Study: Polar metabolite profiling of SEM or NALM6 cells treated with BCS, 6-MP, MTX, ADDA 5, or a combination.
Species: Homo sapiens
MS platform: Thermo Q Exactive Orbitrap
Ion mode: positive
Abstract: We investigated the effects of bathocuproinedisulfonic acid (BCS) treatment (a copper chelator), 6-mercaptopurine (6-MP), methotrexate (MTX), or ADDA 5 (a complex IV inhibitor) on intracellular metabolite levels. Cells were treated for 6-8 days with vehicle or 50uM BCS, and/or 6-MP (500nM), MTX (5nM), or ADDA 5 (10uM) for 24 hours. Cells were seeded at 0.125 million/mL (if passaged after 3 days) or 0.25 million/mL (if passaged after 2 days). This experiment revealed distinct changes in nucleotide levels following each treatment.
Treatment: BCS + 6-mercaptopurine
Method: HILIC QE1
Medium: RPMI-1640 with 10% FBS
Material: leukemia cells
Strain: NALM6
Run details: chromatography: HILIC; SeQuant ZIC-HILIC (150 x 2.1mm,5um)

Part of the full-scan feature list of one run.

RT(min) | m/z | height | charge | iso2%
1.39 | 227.175 | 5.6e4 | - | -
1.39 | 289.247 | 5.5e4 | - | -
1.42 | 124.104 | 1.1e5 | - | -
1.42 | 459.415 | 7.6e4 | - | -
1.42 | 365.026 | 7.0e4 | - | -
1.42 | 248.091 | 6.2e4 | - | -
1.42 | 149.094 | 5.6e4 | - | -
1.42 | 170.081 | 5.1e4 | - | -
1.44 | 121.028 | 6.5e4 | - | -
1.47 | 163.097 | 8.5e5 | - | -
1.47 | 139.074 | 7.2e5 | - | -
1.47 | 251.185 | 2.2e5 | - | -
1.47 | 98.047 | 2.0e5 | - | -
1.47 | 278.120 | 1.7e5 | - | -
1.47 | 154.097 | 1.1e5 | - | -
1.47 | 298.127 | 1.0e5 | - | -
1.47 | 186.148 | 8.2e4 | - | -
1.47 | 182.190 | 7.3e4 | - | -
1.47 | 184.006 | 6.3e4 | - | -
1.47 | 329.004 | 5.7e4 | - | -
1.47 | 346.331 | 5.3e4 | - | -
1.47 | 180.065 | 4.9e4 | - | -
1.50 | 156.990 | 8.1e4 | - | -
1.50 | 210.196 | 7.4e4 | - | -
1.50 | 305.141 | 6.8e4 | - | -
1.50 | 237.169 | 6.3e4 | - | -
1.52 | 132.102 | 9.0e4 | - | -
1.52 | 254.084 | 8.2e4 | - | -
1.52 | 137.065 | 6.5e4 | - | -
1.55 | 444.379 | 4.2e5 | - | -
1.55 | 435.219 | 3.6e5 | 1 | -
1.55 | 370.167 | 2.0e5 | - | -
1.55 | 214.180 | 2.0e5 | - | -
1.55 | 239.148 | 1.9e5 | - | -
1.55 | 519.259 | 1.7e5 | - | -
1.55 | 421.334 | 1.4e5 | - | -
1.55 | 198.149 | 1.4e5 | - | -
1.55 | 397.202 | 1.4e5 | - | -
1.55 | 507.259 | 1.3e5 | - | -
1.55 | 260.185 | 1.2e5 | - | -
1.55 | 138.091 | 1.1e5 | - | -
1.55 | 595.243 | 1.1e5 | - | -
1.55 | 242.174 | 7.4e4 | - | -
1.55 | 156.102 | 7.0e4 | - | -
1.55 | 214.090 | 6.8e4 | - | -
1.55 | 200.128 | 6.7e4 | - | -
1.55 | 192.076 | 6.4e4 | - | -
1.55 | 451.258 | 6.2e4 | - | -
1.55 | 144.065 | 6.1e4 | - | -
1.55 | 399.250 | 5.9e4 | - | -
1.55 | 146.925 | 5.8e4 | - | -
1.55 | 190.107 | 4.5e4 | - | -
1.58 | 123.445 | 7.9e4 | - | -
1.58 | 96.044 | 6.6e4 | - | -
1.58 | 150.018 | 5.5e4 | - | -
1.61 | 124.125 | 5.3e5 | - | -
1.61 | 124.072 | 2.3e5 | - | -
1.61 | 152.082 | 8.9e4 | - | -
1.61 | 243.056 | 7.2e4 | - | -
1.61 | 84.064 | 6.9e4 | - | -
1.61 | 205.085 | 6.8e4 | - | -
1.61 | 168.076 | 4.8e4 | - | -
1.63 | 142.097 | 8.6e4 | - | -
1.66 | 102.066 | 1.3e5 | - | -
1.66 | 91.050 | 1.3e5 | - | -
1.66 | 89.034 | 9.0e4 | - | -
1.66 | 127.086 | 6.5e4 | - | -
1.69 | 163.097 | 8.8e5 | - | -
1.69 | 139.074 | 8.4e5 | - | -
1.69 | 101.071 | 5.9e5 | - | -
1.69 | 396.198 | 3.7e5 | - | -
1.69 | 98.047 | 2.3e5 | - | -
1.69 | 461.358 | 2.2e5 | - | -
1.69 | 368.167 | 1.4e5 | - | -
1.69 | 165.077 | 1.3e5 | - | -
1.69 | 116.081 | 1.2e5 | - | -
1.69 | 181.108 | 1.2e5 | - | -
1.69 | 286.248 | 1.1e5 | - | -
1.69 | 309.227 | 9.6e4 | - | -
1.69 | 88.112 | 8.9e4 | - | -
1.69 | 112.095 | 7.8e4 | - | -
1.69 | 97.063 | 7.8e4 | - | -
1.69 | 133.060 | 7.7e4 | - | -
1.69 | 152.047 | 7.6e4 | - | -
1.69 | 252.105 | 6.6e4 | - | -
1.69 | 118.122 | 6.0e4 | - | -
1.71 | 128.953 | 5.0e5 | - | -
1.71 | 518.256 | 4.4e5 | - | -
1.71 | 438.220 | 3.5e5 | - | -
1.71 | 112.087 | 2.3e5 | - | -
1.71 | 386.162 | 2.0e5 | - | -
1.71 | 159.149 | 1.4e5 | - | -
1.71 | 151.096 | 1.2e5 | - | -
1.71 | 329.112 | 8.9e4 | - | -
1.71 | 244.154 | 8.5e4 | - | -
1.71 | 453.256 | 7.9e4 | - | -
1.71 | 213.098 | 7.9e4 | - | -
1.71 | 215.139 | 7.7e4 | - | -
1.71 | 136.075 | 7.3e4 | - | -
1.71 | 123.100 | 7.3e4 | - | -
1.71 | 133.079 | 6.8e4 | - | -
1.71 | 525.280 | 6.7e4 | - | -
1.71 | 145.097 | 6.0e4 | - | -
1.71 | 216.196 | 5.9e4 | - | -
1.71 | 308.167 | 5.5e4 | - | -
1.71 | 395.151 | 5.1e4 | - | -
1.74 | 159.157 | 1.9e5 | - | -
1.74 | 164.143 | 9.7e4 | - | -
1.74 | 315.174 | 7.3e4 | - | -
1.74 | 88.021 | 6.6e4 | - | -
1.77 | 178.122 | 2.3e5 | - | -
1.77 | 522.251 | 1.8e5 | - | -
1.77 | 234.077 | 1.0e5 | - | -
1.77 | 270.115 | 8.6e4 | - | -
1.77 | 512.284 | 7.6e4 | - | -
1.77 | 79.021 | 6.4e4 | - | -
1.80 | 124.093 | 8.1e5 | - | -
1.80 | 112.050 | 6.2e5 | - | -
1.80 | 149.082 | 4.5e5 | - | -
1.82 | 111.066 | 9.2e5 | - | -
1.82 | 120.065 | 2.0e5 | - | -
1.82 | 178.159 | 1.4e5 | - | -
1.82 | 101.034 | 1.0e5 | - | -
1.85 | 339.288 | 4.7e5 | - | -
1.85 | 885.546 | 4.7e5 | 1 | -
1.85 | 537.191 | 4.5e5 | 1 | -
1.85 | 884.542 | 4.2e5 | - | -
1.85 | 294.115 | 3.9e5 | - | -
1.85 | 860.540 | 3.6e5 | - | -
1.85 | 378.169 | 2.8e5 | - | -
1.85 | 862.554 | 2.6e5 | - | -
1.85 | 350.157 | 2.4e5 | - | -
1.85 | 238.089 | 2.1e5 | - | -
1.85 | 448.232 | 2.0e5 | - | -
1.85 | 890.575 | 2.0e5 | - | -
1.85 | 282.115 | 1.8e5 | - | -
1.85 | 428.384 | 1.6e5 | - | -
1.85 | 150.127 | 1.5e5 | - | -
1.85 | 354.227 | 1.5e5 | - | -
1.85 | 421.128 | 1.4e5 | - | -
1.85 | 551.170 | 1.4e5 | - | -
1.85 | 484.253 | 1.2e5 | - | -
1.85 | 503.229 | 9.5e4 | - | -
1.88 | 625.518 | 3.5e5 | 1 | -
1.88 | 943.419 | 3.4e5 | 1 | -
1.88 | 427.166 | 1.1e5 | - | -
1.88 | 212.164 | 1.1e5 | - | -
1.90 | 840.572 | 8.5e5 | 1 | 23
1.90 | 909.545 | 5.8e5 | - | -
1.90 | 312.114 | 5.7e5 | - | -
1.90 | 762.529 | 5.5e5 | 1 | 74
1.90 | 930.423 | 4.6e5 | - | -
1.90 | 247.088 | 4.6e5 | - | -
1.90 | 776.552 | 3.1e5 | - | -
1.90 | 362.157 | 2.4e5 | - | -
1.90 | 336.325 | 2.4e5 | - | -
1.90 | 286.097 | 1.8e5 | - | -
1.90 | 605.549 | 1.8e5 | - | -
1.90 | 396.162 | 1.3e5 | - | -
1.93 | 918.370 | 9.7e5 | 1 | -
1.93 | 740.521 | 9.4e5 | 1 | -
1.93 | 820.619 | 9.3e5 | 1 | -
1.93 | 796.582 | 8.3e5 | 1 | -
1.93 | 838.629 | 8.3e5 | 1 | -
1.93 | 654.331 | 8.2e5 | - | -
1.93 | 538.518 | 7.9e5 | - | -
1.93 | 718.537 | 7.7e5 | 1 | -
1.93 | 663.453 | 7.5e5 | 1 | -
1.93 | 818.602 | 7.2e5 | 1 | -
1.93 | 680.479 | 6.9e5 | 1 | -
1.93 | 856.583 | 6.4e5 | 1 | -
1.93 | 84.620 | 6.3e5 | - | -
1.93 | 86.951 | 6.0e5 | - | -
1.93 | 87.399 | 6.0e5 | - | -
1.93 | 858.598 | 5.9e5 | 1 | -
1.93 | 736.574 | 5.8e5 | - | -
1.93 | 854.568 | 5.7e5 | 1 | -
1.93 | 780.588 | 5.6e5 | 1 | -
1.93 | 748.579 | 5.5e5 | - | -
1.93 | 885.366 | 5.4e5 | - | -
1.93 | 90.066 | 5.1e5 | - | -
1.93 | 695.357 | 5.0e5 | - | -
1.93 | 778.572 | 4.9e5 | 1 | -
1.93 | 468.974 | 4.8e5 | - | -
1.93 | 84.619 | 4.7e5 | - | -
1.93 | 822.634 | 4.6e5 | 1 | -
1.93 | 86.950 | 4.5e5 | - | -
1.93 | 352.320 | 4.4e5 | - | -
1.93 | 87.398 | 4.4e5 | - | -
1.93 | 89.842 | 4.4e5 | - | -
1.93 | 328.109 | 4.1e5 | - | -
1.93 | 742.535 | 3.9e5 | - | -
1.93 | 880.589 | 3.8e5 | - | -
1.93 | 682.362 | 3.8e5 | - | -
1.93 | 674.286 | 3.7e5 | - | -
1.93 | 901.343 | 3.6e5 | 1 | -
1.93 | 800.614 | 3.5e5 | - | -
1.93 | 536.503 | 3.4e5 | - | -
1.93 | 798.597 | 3.4e5 | 1 | -
1.93 | 732.583 | 3.3e5 | - | -
1.93 | 502.243 | 3.1e5 | - | -
1.93 | 90.064 | 3.1e5 | - | -
1.93 | 84.285 | 3.1e5 | - | -
1.93 | 89.840 | 3.0e5 | - | -
1.93 | 87.063 | 2.6e5 | - | -
1.93 | 959.397 | 2.6e5 | 1 | -
1.93 | 702.539 | 2.5e5 | - | -
1.93 | 87.511 | 2.5e5 | - | -
1.93 | 816.586 | 2.3e5 | - | -
1.93 | 85.174 | 2.3e5 | - | -
1.93 | 84.283 | 2.3e5 | - | -
1.93 | 87.623 | 2.2e5 | - | -
1.93 | 85.394 | 2.2e5 | - | -
1.93 | 730.572 | 2.2e5 | - | -
1.93 | 87.061 | 2.2e5 | - | -
1.93 | 87.509 | 2.2e5 | - | -
1.93 | 774.634 | 2.2e5 | - | -
1.93 | 716.522 | 2.0e5 | - | -
1.93 | 89.954 | 1.9e5 | - | -
1.93 | 85.173 | 1.8e5 | - | -
1.93 | 87.055 | 1.7e5 | - | -
1.93 | 89.952 | 1.7e5 | - | -
1.93 | 484.948 | 1.7e5 | - | -
1.93 | 723.513 | 1.7e5 | - | -
1.93 | 85.393 | 1.6e5 | - | -
1.93 | 280.100 | 1.5e5 | - | -
1.93 | 200.164 | 1.4e5 | - | -
1.96 | 740.557 | 2.3e5 | - | -
1.96 | 862.626 | 2.1e5 | - | -
1.96 | 234.148 | 1.8e5 | - | -
1.98 | 88.075 | 6.8e5 | - | -
1.98 | 466.175 | 6.2e5 | - | -
1.98 | 420.331 | 5.3e5 | - | -
1.98 | 72.068 | 4.7e5 | - | -
1.98 | 124.077 | 4.5e5 | - | -
1.98 | 124.124 | 4.3e5 | - | -
1.98 | 764.557 | 4.0e5 | 1 | -
1.98 | 342.191 | 3.9e5 | - | -
1.98 | 449.148 | 3.9e5 | - | -
1.98 | 692.557 | 3.5e5 | - | -
1.98 | 754.536 | 3.4e5 | - | -
1.98 | 738.542 | 2.8e5 | - | -
1.98 | 680.521 | 2.3e5 | - | -
1.98 | 860.612 | 2.2e5 | - | -
1.98 | 844.652 | 2.0e5 | - | -
1.98 | 81.506 | 1.6e5 | - | -
1.98 | 117.102 | 1.6e5 | - | -
2.01 | 870.994 | 8.5e5 | 1 | -
2.01 | 470.068 | 7.8e5 | - | -
2.01 | 462.966 | 7.8e5 | - | -
2.01 | 772.619 | 7.8e5 | 1 | -
2.01 | 399.250 | 6.1e5 | - | -
2.01 | 209.117 | 5.5e5 | - | -
2.01 | 813.681 | 4.9e5 | - | -
2.01 | 742.572 | 4.9e5 | 1 | -
2.01 | 731.541 | 4.8e5 | - | -
2.01 | 720.551 | 4.6e5 | 1 | -
2.01 | 502.040 | 4.5e5 | - | -
2.01 | 81.394 | 4.1e5 | - | -
2.01 | 690.541 | 4.1e5 | - | -
2.01 | 255.122 | 3.9e5 | - | -
2.01 | 689.558 | 3.8e5 | - | -
2.01 | 539.522 | 3.5e5 | - | -
2.01 | 520.508 | 3.4e5 | - | -
2.01 | 776.580 | 3.4e5 | - | -
2.01 | 453.368 | 3.3e5 | - | -
2.01 | 81.393 | 3.2e5 | - | -
2.01 | 295.190 | 2.9e5 | - | -
2.01 | 406.999 | 2.9e5 | - | -
2.01 | 466.091 | 2.7e5 | - | -
2.01 | 299.161 | 2.7e5 | - | -
2.01 | 293.174 | 2.6e5 | - | -
2.01 | 354.336 | 2.3e5 | - | -
2.01 | 700.571 | 2.3e5 | - | -
2.01 | 822.598 | 1.7e5 | - | -
2.01 | 412.389 | 1.4e5 | - | -
2.04 | 392.253 | 4.5e5 | - | -
2.04 | 237.111 | 3.5e5 | - | -
2.04 | 408.007 | 3.5e5 | - | -
2.04 | 221.117 | 2.7e5 | - | -
2.04 | 465.343 | 2.7e5 | - | -
2.04 | 811.666 | 2.6e5 | - | -
2.04 | 126.102 | 2.5e5 | - | -
2.04 | 892.976 | 2.2e5 | - | -
2.04 | 450.306 | 1.9e5 | - | -
2.04 | 136.112 | 1.6e5 | - | -
2.06 | 275.112 | 5.6e5 | - | -
2.06 | 380.190 | 4.9e5 | - | -
2.06 | 675.542 | 3.5e5 | - | -
2.06 | 530.287 | 2.7e5 | - | -
2.06 | 78.174 | 2.3e5 | - | -
2.06 | 267.195 | 2.2e5 | - | -
2.06 | 78.173 | 1.5e5 | - | -
2.09 | 502.292 | 8.4e5 | 1 | -
2.09 | 327.007 | 5.8e5 | - | -
2.09 | 329.004 | 5.2e5 | - | -
2.09 | 572.334 | 3.2e5 | - | -
2.09 | 254.211 | 3.2e5 | - | -
2.09 | 387.192 | 3.1e5 | - | -
2.09 | 312.325 | 2.9e5 | - | -
2.09 | 269.210 | 2.9e5 | - | -
2.09 | 159.065 | 2.8e5 | - | -
2.09 | 378.987 | 2.7e5 | - | -
2.09 | 272.221 | 2.6e5 | - | -
2.09 | 814.685 | 2.5e5 | - | -
2.09 | 526.292 | 2.2e5 | - | -
2.09 | 413.091 | 1.9e5 | - | -
2.09 | 251.200 | 1.7e5 | - | -
2.12 | 332.149 | 6.6e5 | - | -
2.12 | 85.076 | 5.7e5 | - | -
2.12 | 393.122 | 5.7e5 | - | -
2.12 | 429.086 | 4.4e5 | - | -
2.12 | 373.060 | 4.2e5 | - | -
2.12 | 332.069 | 4.0e5 | - | -
2.12 | 112.087 | 3.5e5 | - | -
2.12 | 122.071 | 3.5e5 | - | -
2.12 | 277.200 | 3.2e5 | - | -
2.12 | 294.227 | 2.7e5 | - | -
2.12 | 473.082 | 2.4e5 | - | -
2.12 | 255.158 | 2.3e5 | - | -
2.12 | 117.066 | 2.1e5 | - | -
2.12 | 425.106 | 2.1e5 | - | -
2.12 | 142.097 | 1.9e5 | - | -
2.14 | 266.172 | 9.7e5 | - | -
2.14 | 360.180 | 9.3e5 | - | -
2.14 | 315.122 | 9.0e5 | - | -
2.14 | 364.149 | 8.4e5 | - | -
2.14 | 393.158 | 7.2e5 | - | -
2.14 | 302.243 | 7.0e5 | - | -
2.14 | 208.169 | 6.3e5 | - | -
2.14 | 485.358 | 6.2e5 | - | -
2.14 | 250.062 | 5.8e5 | - | -
2.14 | 293.195 | 5.5e5 | - | -
2.14 | 401.108 | 5.3e5 | - | -
2.14 | 356.013 | 4.9e5 | - | -
2.14 | 163.148 | 4.6e5 | - | -
2.14 | 384.294 | 4.3e5 | - | -
2.14 | 114.037 | 4.3e5 | - | -
2.14 | 181.158 | 4.2e5 | - | -
2.14 | 512.122 | 3.7e5 | - | -
2.14 | 227.163 | 3.7e5 | - | -
2.14 | 279.179 | 3.4e5 | - | -
2.14 | 546.354 | 3.3e5 | - | -
2.14 | 376.095 | 3.3e5 | - | -
2.14 | 428.101 | 2.9e5 | - | -
2.14 | 568.338 | 2.8e5 | - | -
2.14 | 401.341 | 2.7e5 | - | -
2.14 | 223.169 | 2.4e5 | - | -
2.14 | 286.201 | 2.2e5 | - | -
2.14 | 211.132 | 2.1e5 | - | -
2.14 | 480.308 | 1.9e5 | - | -
2.14 | 288.253 | 1.9e5 | - | -
2.17 | 124.093 | 9.6e5 | - | -
2.17 | 309.126 | 8.6e5 | - | -
2.17 | 118.065 | 6.3e5 | - | -
2.17 | 114.066 | 5.1e5 | - | -
2.17 | 72.068 | 5.1e5 | - | -
2.17 | 99.055 | 4.9e5 | - | -
2.17 | 209.153 | 4.8e5 | - | -
2.17 | 269.138 | 4.2e5 | - | -
2.17 | 318.054 | 3.8e5 | - | -
2.17 | 87.091 | 3.6e5 | - | -
2.17 | 156.076 | 3.5e5 | - | -
2.17 | 195.138 | 3.4e5 | - | -
2.17 | 211.169 | 2.1e5 | - | -
2.17 | 276.195 | 2.0e5 | - | -
2.17 | 120.102 | 2.0e5 | - | -
2.17 | 102.091 | 2.0e5 | - | -
2.20 | 138.066 | 6.4e5 | - | -
2.20 | 124.123 | 6.1e5 | - | -
2.20 | 167.106 | 3.0e5 | - | -
2.20 | 184.169 | 2.8e5 | - | -
2.22 | 230.174 | 9.3e5 | - | -
2.22 | 368.036 | 8.5e5 | - | -
2.22 | 536.096 | 7.8e5 | - | -
2.22 | 192.138 | 7.1e5 | - | -
2.22 | 295.211 | 6.9e5 | - | -
2.22 | 236.047 | 6.3e5 | - | -
2.22 | 242.174 | 5.8e5 | - | -
2.22 | 214.180 | 4.7e5 | - | -
2.22 | 400.341 | 4.7e5 | - | -
2.22 | 494.323 | 4.6e5 | - | -
2.22 | 520.333 | 4.4e5 | - | -
2.22 | 435.042 | 4.3e5 | - | -
2.22 | 818.636 | 3.9e5 | - | -
2.22 | 314.160 | 3.3e5 | - | -
2.22 | 260.185 | 3.3e5 | - | -
2.22 | 369.351 | 3.0e5 | - | -
2.22 | 564.358 | 3.0e5 | - | -
2.22 | 394.106 | 2.7e5 | - | -
2.22 | 153.091 | 2.2e5 | - | -
2.22 | 300.216 | 1.7e5 | - | -
2.25 | 327.144 | 8.8e5 | - | -
2.25 | 307.092 | 8.6e5 | - | -
2.25 | 476.306 | 8.2e5 | - | -
2.25 | 403.070 | 8.2e5 | - | -
2.25 | 245.103 | 7.5e5 | - | -
2.25 | 529.048 | 6.5e5 | - | -
2.25 | 216.195 | 5.9e5 | - | -
2.25 | 506.086 | 5.6e5 | - | -
